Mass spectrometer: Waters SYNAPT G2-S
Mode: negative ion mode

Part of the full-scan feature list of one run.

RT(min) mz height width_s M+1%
2.05 218.995 1.4e5 24 -
2.05 324.067 9.5e4 29 -
2.05 343.061 4.2e4 20 13
2.05 232.974 2.8e4 12 -
2.05 175.024 2.1e4 70 6
2.05 167.034 1.7e4 16 -
2.05 113.024 1.6e4 46 7
2.05 100.004 1.3e4 12 -
2.05 153.018 1.0e4 16 -
2.05 370.073 7.3e3 16 -
2.05 139.039 7.2e3 21 -
2.05 286.034 6.8e3 17 -
2.05 193.034 6.7e3 21 -
2.05 335.038 5.8e3 16 -
2.05 124.016 5.4e3 20 -
2.05 354.078 5.1e3 17 -
2.05 341.046 5.0e3 17 -
2.05 246.005 5.0e3 29 -
2.05 365.044 4.7e3 29 -
2.05 145.061 4.4e3 21 -
2.05 160.039 3.9e3 50 -
2.05 178.050 3.1e3 29 -
2.05 325.049 3.0e3 29 -
2.13 194.044 4.2e5 12 -
2.13 150.055 1.0e5 17 -
2.13 224.054 6.8e4 17 -
2.13 233.010 6.3e4 16 7
2.13 246.989 4.8e4 21 9
2.13 230.011 4.8e4 17 -
2.13 413.101 2.8e4 17 21
2.13 375.123 2.7e4 17 18
2.13 247.026 1.5e4 17 -
2.13 227.101 1.4e4 12 -
2.13 284.121 1.0e4 17 -
2.13 399.085 1.0e4 17 23
2.13 343.098 8.9e3 29 -
2.13 211.059 7.4e3 24 -
2.13 361.144 6.6e3 17 -
2.13 123.045 6.3e3 17 -
2.13 359.092 5.5e3 25 -
2.13 259.127 4.6e3 34 -
2.13 153.055 4.1e3 29 -
2.13 180.065 4.0e3 17 -
2.13 281.110 3.4e3 13 -
2.13 387.122 3.4e3 24 -
2.13 387.087 3.3e3 24 -
2.13 234.989 3.0e3 24 -
2.13 292.082 2.9e3 29 -
2.13 333.024 2.8e3 29 -
2.19 204.980 3.5e5 17 -
2.19 121.029 9.1e4 21 -
2.19 181.049 4.0e4 17 -
2.19 125.024 3.6e4 17 -
2.19 543.124 3.2e4 21 24
2.19 305.029 3.0e4 17 -
2.19 223.060 1.3e4 24 -
2.19 303.014 1.2e4 12 -
2.19 353.082 9.2e3 21 -
2.19 300.014 8.6e3 12 -
2.19 191.055 8.2e3 21 -
2.19 403.190 7.7e3 17 -
2.19 162.022 6.5e3 29 -
2.19 401.139 5.7e3 29 27
2.19 300.998 5.4e3 17 -
2.19 415.116 4.6e3 25 33
2.19 145.049 4.6e3 29 -
2.19 453.096 4.6e3 12 -
2.19 209.042 4.3e3 17 -
2.19 119.051 4.1e3 17 -
2.19 347.093 4.0e3 17 -
2.19 355.060 3.9e3 29 -
2.19 187.006 3.7e3 17 -
2.19 355.098 3.6e3 46 -
2.27 188.985 3.5e5 13 -
2.27 367.098 6.1e4 17 -
2.27 109.029 4.7e4 17 -
2.27 317.029 2.7e4 17 -
2.27 276.999 1.3e4 12 -
2.27 359.129 1.0e4 17 22
2.27 282.986 1.0e4 17 -
2.27 525.114 8.7e3 42 -
2.27 339.066 8.6e3 33 -
2.27 127.040 7.3e3 36 -
2.27 447.050 5.0e3 17 -
2.27 272.020 4.9e3 33 -
2.27 333.114 4.9e3 17 -
2.27 356.093 3.2e3 25 -
2.27 381.076 3.1e3 22 -
2.27 379.155 2.8e3 42 -
2.33 275.020 4.2e5 17 9
2.33 258.989 2.3e5 17 -
2.33 273.004 2.3e5 17 10
2.33 261.005 1.5e5 13 8
2.33 369.077 1.1e5 17 -
2.33 230.995 9.9e4 25 -
2.33 193.049 5.2e4 17 -
2.33 179.034 5.0e4 17 -
2.33 151.039 4.4e4 17 12
2.33 341.083 2.4e4 17 -
2.33 135.045 2.2e4 17 -
2.33 195.065 1.3e4 17 -
2.33 391.058 1.0e4 16 -
2.33 385.107 1.0e4 25 -
2.33 291.051 9.2e3 17 -
2.33 134.037 7.6e3 24 -
2.33 270.989 4.6e3 21 -
2.41 203.001 3.9e5 12 -
2.41 245.010 2.4e5 16 -
2.41 371.092 1.6e5 16 15
2.41 123.045 2.4e4 16 -
2.41 327.067 2.3e4 16 -
2.41 377.139 2.1e4 16 20
2.41 393.074 2.1e4 16 19
2.41 383.092 1.3e4 16 -
2.41 165.055 9.6e3 24 -
2.41 399.122 9.4e3 16 16
2.41 333.060 6.7e3 21 -
2.41 401.101 5.6e3 36 -
2.41 108.021 4.2e3 12 -
2.41 369.022 4.0e3 29 -
2.41 397.071 3.5e3 12 -
2.41 467.109 3.4e3 29 -
2.47 212.001 3.3e6 17 -
2.47 145.061 8.7e5 17 -
2.47 215.000 3.1e4 12 -
2.47 242.994 2.3e4 21 -
2.47 128.035 1.5e4 25 -
2.47 139.039 1.0e4 17 -
2.47 417.133 4.5e3 17 -
2.47 163.039 4.2e3 33 -
2.47 403.154 3.9e3 37 23
2.47 161.023 3.1e3 29 -
2.53 178.050 1.6e6 12 -
2.53 134.061 3.0e5 12 -
2.53 241.117 7.7e4 21 -
2.53 289.035 6.2e4 12 -
2.53 132.045 2.6e4 12 -
2.53 401.174 1.7e4 21 20
2.53 250.070 1.5e4 16 -
2.53 217.106 6.2e3 21 -
2.53 383.038 5.8e3 16 -
2.53 527.118 4.1e3 12 -
2.53 361.108 4.0e3 24 -
2.53 209.080 3.5e3 25 -
2.53 357.113 3.3e3 49 -
2.53 465.135 3.1e3 29 -
2.62 287.019 3.3e5 17 -
2.62 367.098 4.2e4 17 17
2.62 207.065 2.0e4 21 -
2.62 371.128 1.3e4 21 -
2.62 153.019 7.7e3 21 -
2.62 471.178 3.8e3 13 -
2.62 173.044 3.4e3 25 -
2.62 335.130 3.3e3 20 -
2.62 183.065 2.8e3 29 -
2.68 230.011 5.6e5 12 -
2.68 343.135 2.5e4 29 -
2.68 242.010 1.8e4 22 -
2.68 259.116 1.7e4 17 -
2.68 415.026 1.5e4 20 17
2.68 331.044 8.6e3 22 -
2.68 411.086 5.8e3 17 -
2.68 281.098 5.6e3 25 -
2.76 193.034 4.2e4 17 -
2.76 257.010 2.6e4 13 -
2.76 371.093 1.8e4 17 -
2.76 259.025 1.5e4 17 -
2.76 201.112 1.0e4 17 -
2.76 177.055 9.1e3 29 -
2.76 172.097 8.7e3 20 -
2.76 311.073 5.3e3 41 -
2.76 439.116 5.2e3 17 -
2.76 215.091 4.9e3 33 -
2.76 130.087 3.9e3 25 -
2.76 261.132 3.7e3 17 -
2.81 243.132 9.8e4 17 -
2.81 345.150 1.7e4 20 -
2.81 379.098 1.2e4 17 -
2.81 347.129 5.6e3 32 -
2.81 164.071 4.0e3 41 -
2.81 369.112 3.9e3 41 -
2.81 368.075 3.7e3 54 -
2.81 401.079 3.7e3 17 -
2.81 395.091 3.3e3 32 26
2.81 285.004 3.0e3 20 -
2.90 203.001 1.8e5 20 -
2.90 350.083 6.3e4 15 -
2.90 123.045 2.1e4 15 -
2.90 239.089 8.9e3 12 -
2.90 245.047 5.8e3 25 -
2.90 373.108 5.1e3 20 38
2.90 128.035 4.2e3 12 -
2.90 199.096 3.4e3 24 -
2.90 469.126 2.9e3 24 -
2.95 230.995 8.6e4 29 -
2.95 363.124 8.3e3 17 -
2.95 243.121 6.5e3 24 -
2.95 341.119 4.9e3 15 -
2.95 385.106 4.7e3 17 -
2.95 329.029 3.7e3 12 -
